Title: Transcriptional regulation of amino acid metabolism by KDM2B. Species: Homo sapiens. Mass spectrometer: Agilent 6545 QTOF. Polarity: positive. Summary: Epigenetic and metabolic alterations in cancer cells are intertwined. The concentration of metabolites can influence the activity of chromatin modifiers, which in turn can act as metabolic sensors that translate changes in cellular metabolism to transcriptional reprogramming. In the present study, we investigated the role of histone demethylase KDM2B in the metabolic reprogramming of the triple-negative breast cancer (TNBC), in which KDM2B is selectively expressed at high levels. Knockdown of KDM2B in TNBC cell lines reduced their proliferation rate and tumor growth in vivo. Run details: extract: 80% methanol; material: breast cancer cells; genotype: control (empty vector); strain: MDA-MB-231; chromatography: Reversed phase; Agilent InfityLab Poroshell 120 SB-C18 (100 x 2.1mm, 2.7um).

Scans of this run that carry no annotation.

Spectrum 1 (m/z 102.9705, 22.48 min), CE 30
data <- data.frame(mz = c(84.9606, 74.0609, 58.0660, 60.0453, 72.0452, 57.0709, 102.9708, 59.0739, 56.0503, 70.9427, 95.9211, 97.9504),
  intensity = c(999, 788, 435, 259, 246, 135, 90, 90, 88, 58, 55, 43))

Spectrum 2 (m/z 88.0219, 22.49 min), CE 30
data <- data.frame(mz = c(70.0657, 72.9988, 56.0503),
  intensity = c(999, 93, 38))

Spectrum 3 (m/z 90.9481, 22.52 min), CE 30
data <- data.frame(mz = c(72.0819, 72.9380, 90.9484, 60.0452, 65.0395, 55.9354),
  intensity = c(999, 889, 530, 214, 162, 134))

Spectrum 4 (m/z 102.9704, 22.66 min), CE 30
data <- data.frame(mz = c(84.9606, 74.0609, 58.0661, 72.0454, 60.0452, 102.9708, 57.0709, 56.0503, 86.0607, 84.0813, 56.9656, 51.9196),
  intensity = c(999, 663, 505, 214, 177, 115, 97, 75, 50, 47, 43, 39))

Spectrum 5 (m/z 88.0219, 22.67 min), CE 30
data <- data.frame(mz = c(70.0657, 72.9989, 56.0503, 58.0660),
  intensity = c(999, 105, 47, 35))

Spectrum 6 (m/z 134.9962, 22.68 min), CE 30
data <- data.frame(mz = c(107.0503, 84.9605, 95.0503, 79.0550, 127.9596, 97.9688, 72.9793),
  intensity = c(999, 984, 464, 296, 252, 202, 200))

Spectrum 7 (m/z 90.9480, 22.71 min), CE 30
data <- data.frame(mz = c(72.9379, 72.0817, 73.0527, 55.9354),
  intensity = c(999, 824, 158, 143))

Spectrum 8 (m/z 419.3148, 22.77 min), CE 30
data <- data.frame(mz = c(71.0864, 149.0233, 85.1018, 57.0710, 150.0274, 167.0353, 72.0899, 127.1493),
  intensity = c(999, 840, 517, 440, 34, 30, 27, 24))

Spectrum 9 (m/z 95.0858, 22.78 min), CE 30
data <- data.frame(mz = c(95.0863, 67.0554, 55.0552),
  intensity = c(999, 760, 239))

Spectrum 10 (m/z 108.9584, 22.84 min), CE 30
data <- data.frame(mz = c(67.0553, 81.0708, 80.0503, 79.0550),
  intensity = c(999, 239, 174, 146))

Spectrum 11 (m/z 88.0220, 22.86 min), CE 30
data <- data.frame(mz = c(70.0663, 72.9988, 56.0507),
  intensity = c(999, 93, 35))

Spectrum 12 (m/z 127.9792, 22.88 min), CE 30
data <- data.frame(mz = c(83.0863, 113.9642, 55.0548, 109.0291, 81.0708, 72.9379, 51.0230, 82.0657),
  intensity = c(999, 412, 383, 348, 334, 270, 264, 259))

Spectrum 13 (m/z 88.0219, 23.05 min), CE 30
data <- data.frame(mz = c(70.0663, 72.9988, 56.0503, 58.0660),
  intensity = c(999, 77, 36, 27))

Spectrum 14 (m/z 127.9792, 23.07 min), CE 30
data <- data.frame(mz = c(83.0864, 55.0552, 81.0708, 113.9642),
  intensity = c(999, 330, 316, 306))

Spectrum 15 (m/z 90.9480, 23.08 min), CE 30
data <- data.frame(mz = c(72.9379, 72.0817, 90.9478, 73.0533, 55.9354, 74.9538, 69.0925, 65.0395),
  intensity = c(999, 936, 585, 179, 162, 128, 128, 122))

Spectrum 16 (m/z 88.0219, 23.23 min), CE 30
data <- data.frame(mz = c(70.0662, 72.9987, 56.0503, 68.0504),
  intensity = c(999, 92, 42, 24))

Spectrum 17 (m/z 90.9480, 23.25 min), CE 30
data <- data.frame(mz = c(72.9379, 72.0818, 60.0452, 71.9143, 56.0220),
  intensity = c(999, 740, 183, 126, 82))

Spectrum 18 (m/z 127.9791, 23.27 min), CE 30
data <- data.frame(mz = c(83.0863, 82.0657, 55.0552, 100.0761, 81.0708, 85.0512, 90.9482, 71.0494, 109.8959, 92.0288, 65.0136),
  intensity = c(999, 437, 388, 367, 365, 337, 290, 270, 262, 253, 251))

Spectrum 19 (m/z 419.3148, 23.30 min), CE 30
data <- data.frame(mz = c(71.0864, 149.0233, 85.1018, 57.0710, 150.0274, 72.0899, 167.0353),
  intensity = c(999, 770, 504, 432, 41, 36, 33))

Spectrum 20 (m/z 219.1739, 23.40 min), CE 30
data <- data.frame(mz = c(219.1720, 141.0000, 137.1072, 53.0395, 175.1206, 95.0494, 203.1425, 178.1282, 146.0708, 121.1568),
  intensity = c(999, 134, 46, 42, 42, 35, 32, 25, 24, 20))

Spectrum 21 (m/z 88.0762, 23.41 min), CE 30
data <- data.frame(mz = c(88.0763, 70.0663, 72.9988, 56.0503, 72.0452, 68.0504),
  intensity = c(999, 237, 21, 11, 9, 5))

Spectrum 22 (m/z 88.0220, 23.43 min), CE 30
data <- data.frame(mz = c(70.0662, 72.9988, 56.0503, 68.0504),
  intensity = c(999, 85, 49, 27))

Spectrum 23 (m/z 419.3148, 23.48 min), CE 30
data <- data.frame(mz = c(71.0864, 149.0233, 85.1018, 57.0710, 167.0332, 72.0899, 150.0274, 127.1493),
  intensity = c(999, 863, 496, 461, 38, 36, 26, 22))

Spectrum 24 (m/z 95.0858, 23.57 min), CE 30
data <- data.frame(mz = c(95.0862, 67.0552, 93.0708, 55.0552, 53.0395),
  intensity = c(999, 735, 227, 197, 178))

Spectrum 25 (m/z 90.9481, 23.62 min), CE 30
data <- data.frame(mz = c(72.9379, 72.0819, 90.9482, 55.9354, 60.0452, 65.0395),
  intensity = c(999, 740, 470, 152, 139, 135))

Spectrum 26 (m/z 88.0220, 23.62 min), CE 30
data <- data.frame(mz = c(70.0662, 72.9988, 56.0503, 68.0504),
  intensity = c(999, 91, 37, 25))

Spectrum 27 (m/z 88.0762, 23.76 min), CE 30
data <- data.frame(mz = c(88.0763, 70.0663, 72.9987, 56.0507, 68.0504, 58.0660, 60.0452),
  intensity = c(999, 250, 18, 9, 6, 5, 5))

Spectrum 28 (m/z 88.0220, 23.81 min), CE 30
data <- data.frame(mz = c(70.0663, 72.9987, 56.0503, 68.0504),
  intensity = c(999, 70, 34, 24))

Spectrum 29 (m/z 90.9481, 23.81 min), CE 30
data <- data.frame(mz = c(72.9379, 72.0818, 55.9350, 65.0395, 60.0452, 53.9535),
  intensity = c(999, 955, 166, 137, 135, 101))

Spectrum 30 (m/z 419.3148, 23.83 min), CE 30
data <- data.frame(mz = c(71.0864, 149.0233, 85.1019, 57.0710, 150.0274, 72.0899, 167.0332),
  intensity = c(999, 757, 504, 490, 31, 28, 22))

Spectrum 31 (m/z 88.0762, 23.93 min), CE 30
data <- data.frame(mz = c(88.0763, 70.0663, 72.9990, 56.0503, 72.0452, 68.0504),
  intensity = c(999, 243, 20, 11, 9, 6))

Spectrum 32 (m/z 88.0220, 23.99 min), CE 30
data <- data.frame(mz = c(70.0662, 72.9989, 56.0502),
  intensity = c(999, 97, 43))

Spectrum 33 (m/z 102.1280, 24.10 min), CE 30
data <- data.frame(mz = c(102.1287, 74.0609, 84.9606, 58.0660, 60.0453, 57.0709, 72.0452, 55.0552, 56.0503, 84.0820, 53.0428, 86.0607),
  intensity = c(999, 209, 175, 119, 64, 38, 33, 31, 23, 12, 11, 10))

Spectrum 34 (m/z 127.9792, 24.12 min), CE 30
data <- data.frame(mz = c(83.0863, 109.0291, 55.0552, 80.0775, 113.9642, 100.0761),
  intensity = c(999, 508, 491, 292, 289, 281))

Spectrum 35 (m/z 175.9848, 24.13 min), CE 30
data <- data.frame(mz = c(88.0222, 130.0327, 114.9571, 117.9800, 115.9645, 131.0361, 132.9671, 116.9718, 89.0256, 161.9710, 143.9591, 161.0115),
  intensity = c(999, 822, 126, 81, 63, 58, 52, 50, 42, 36, 25, 22))

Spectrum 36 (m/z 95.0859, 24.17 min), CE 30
data <- data.frame(mz = c(95.0863, 67.0552, 53.0398, 55.0552, 66.0460),
  intensity = c(999, 821, 148, 102, 100))

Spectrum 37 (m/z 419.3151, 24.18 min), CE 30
data <- data.frame(mz = c(71.0864, 149.0233, 85.1018, 57.0710, 167.0353, 150.0274, 386.4039),
  intensity = c(999, 762, 498, 436, 41, 36, 20))

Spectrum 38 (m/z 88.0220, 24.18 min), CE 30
data <- data.frame(mz = c(70.0663, 72.9988, 56.0503, 68.0504, 60.0452, 58.0660),
  intensity = c(999, 81, 43, 28, 26, 22))

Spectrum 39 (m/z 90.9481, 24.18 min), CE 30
data <- data.frame(mz = c(72.9380, 72.0819, 60.0452, 55.9354, 88.9522),
  intensity = c(999, 624, 126, 126, 76))

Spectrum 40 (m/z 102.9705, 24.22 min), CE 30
data <- data.frame(mz = c(84.9606, 74.0609, 58.0660, 72.0454, 60.0452, 57.0709, 56.0503, 102.9708, 63.9597, 81.9987, 71.0500),
  intensity = c(999, 658, 419, 224, 207, 132, 98, 91, 47, 46, 42))

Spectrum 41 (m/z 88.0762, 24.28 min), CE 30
data <- data.frame(mz = c(88.0763, 70.0663, 72.9987, 56.0502),
  intensity = c(999, 269, 22, 12))

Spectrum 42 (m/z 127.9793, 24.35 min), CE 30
data <- data.frame(mz = c(83.0863, 109.0291, 55.0552, 81.0708, 82.0657, 85.0520, 57.0709, 55.9354),
  intensity = c(999, 879, 519, 487, 481, 404, 382, 331))

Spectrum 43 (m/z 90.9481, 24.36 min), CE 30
data <- data.frame(mz = c(72.9380, 72.0820, 71.0426, 55.9354, 60.0452, 63.9820),
  intensity = c(999, 654, 241, 174, 103, 75))

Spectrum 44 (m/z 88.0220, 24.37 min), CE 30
data <- data.frame(mz = c(70.0663, 72.9988, 56.0507, 68.0504, 60.0452),
  intensity = c(999, 79, 26, 26, 23))

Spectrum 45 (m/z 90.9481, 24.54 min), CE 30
data <- data.frame(mz = c(72.9379, 72.0820, 90.9480, 60.0452, 55.9354, 65.0395),
  intensity = c(999, 728, 655, 249, 191, 168))

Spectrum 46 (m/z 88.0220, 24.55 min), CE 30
data <- data.frame(mz = c(70.0663, 72.9989, 56.0503, 68.0504, 58.0660),
  intensity = c(999, 91, 39, 24, 21))

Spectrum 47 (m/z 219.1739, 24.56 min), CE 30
data <- data.frame(mz = c(219.1720, 141.0004, 175.1228, 137.1072, 203.1425, 53.0395, 57.0705, 91.0593, 72.0452),
  intensity = c(999, 132, 55, 50, 48, 43, 31, 25, 24))

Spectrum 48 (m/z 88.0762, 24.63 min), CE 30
data <- data.frame(mz = c(88.0763, 70.0663, 72.9989, 56.0503, 68.0504),
  intensity = c(999, 235, 19, 8, 7))

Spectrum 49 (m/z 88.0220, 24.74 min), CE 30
data <- data.frame(mz = c(70.0663, 72.9988, 56.0501, 68.0504),
  intensity = c(999, 96, 40, 22))

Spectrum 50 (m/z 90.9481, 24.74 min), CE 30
data <- data.frame(mz = c(72.9379, 72.0818, 90.9480, 60.0452, 53.8975),
  intensity = c(999, 837, 533, 203, 92))

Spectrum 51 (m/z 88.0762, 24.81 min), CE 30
data <- data.frame(mz = c(88.0763, 70.0663, 72.9989, 56.0503, 72.0452, 68.0504),
  intensity = c(999, 248, 19, 10, 7, 5))
